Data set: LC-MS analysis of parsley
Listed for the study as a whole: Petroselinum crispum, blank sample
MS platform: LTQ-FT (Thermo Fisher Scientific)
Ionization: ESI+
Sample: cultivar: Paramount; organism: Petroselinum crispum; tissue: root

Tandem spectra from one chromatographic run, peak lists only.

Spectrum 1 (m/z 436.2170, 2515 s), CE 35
strong (>30%): 137.0995 383.1234 401.2213
medium (5-30%): 135.1571 249.1208 265.0955 273.0371 274.2003 365.0739 390.8802 418.2452
weak (<5%): 247.1630 417.2406 419.1844

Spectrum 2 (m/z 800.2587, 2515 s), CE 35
strong (>30%): 311.1292 559.3492 765.1851
medium (5-30%): 251.1517 323.1645 325.2272 340.8802 541.0929 589.2864 735.2695 764.5495 782.3801
weak (<5%): 265.1690 278.9409 291.0308 353.1374 473.2565 523.2371 565.5453 637.2473 686.5075 789.2899

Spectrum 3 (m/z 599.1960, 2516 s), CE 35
strong (>30%): 563.1936 581.1241
medium (5-30%): 461.2452 479.1525 485.2750 515.2026 527.1559 545.2410

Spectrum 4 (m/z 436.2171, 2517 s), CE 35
strong (>30%): 137.1186 383.2461 401.1664
medium (5-30%): 135.0959 248.9768 264.9702 273.0455 274.0880 365.2720 391.1127 400.4100 417.2951 418.2658 419.2146
weak (<5%): 261.1270 279.1397 306.9934 427.1265

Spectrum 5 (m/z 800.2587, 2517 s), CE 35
strong (>30%): 559.2117 765.1735
medium (5-30%): 310.7406 311.3432 323.2771 324.9099 340.9706 541.2495 735.3469 764.3673 781.8271
weak (<5%): 279.2551 335.1056 462.5169 474.2767 523.2255 570.8069 643.5511 733.7072 782.4771

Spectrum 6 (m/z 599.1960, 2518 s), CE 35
strong (>30%): 563.1982 581.1810
medium (5-30%): 461.2368 479.2490 485.2978 527.1722 545.1910 580.5715
weak (<5%): 515.1694

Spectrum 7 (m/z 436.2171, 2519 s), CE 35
strong (>30%): 137.0934 265.0049 383.1007 400.6566 401.2660
medium (5-30%): 135.0357 248.9223 273.1552 274.1703 365.1301 391.1997 417.2248 418.4724
weak (<5%): 210.9814 247.1165 260.9409 390.1899 398.8917 427.3036

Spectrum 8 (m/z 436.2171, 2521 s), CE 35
strong (>30%): 137.0514 383.0796 401.1018
medium (5-30%): 135.0614 248.8133 265.0327 273.0883 274.0893 365.2208 391.0327 418.2415 419.0959
weak (<5%): 417.3187 427.1460

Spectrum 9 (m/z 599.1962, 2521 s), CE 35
strong (>30%): 563.2968 581.0574
medium (5-30%): 461.1478 479.1483 485.1733 527.2332 545.2574
weak (<5%): 431.1382 515.1928

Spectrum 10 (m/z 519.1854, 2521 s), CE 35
strong (>30%): 357.1437 501.3332
medium (5-30%): 151.0557 163.1441 187.1472 271.0722 311.3201 321.2726 324.1848 339.2036 356.1548 368.6803 399.1996 445.9104 471.1486 475.4985 483.4081 489.1768 500.2986
weak (<5%): 161.1648 165.0343 179.1211 195.0475 215.0940 309.2133 325.3113 327.2180 389.1824 396.8165 398.3256 429.4683 433.2982 457.0796 464.3694 472.5524 473.4675

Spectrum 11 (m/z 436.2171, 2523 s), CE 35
strong (>30%): 137.1202 383.1617 401.1339
medium (5-30%): 135.0756 249.0549 265.0154 273.0722 274.1725 365.1497 390.4263 391.1640 400.2546 417.3111 418.3449
weak (<5%): 247.0162 261.1474 304.2175 399.1648 426.3098

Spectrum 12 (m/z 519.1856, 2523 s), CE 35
strong (>30%): 339.2371 356.6754 357.3250 501.2850
medium (5-30%): 158.9067 163.1330 177.0367 187.0832 195.0733 204.8886 215.1563 233.9212 270.9994 321.2922 324.2648 325.1078 327.2070 333.0267 343.2706 432.9515 437.9785 454.3560 459.4479 473.2986 474.5222 475.4033 487.4056 489.0140 500.5757 509.9249
weak (<5%): 282.0885 337.2949 359.1978 413.3281 417.2467 497.6588
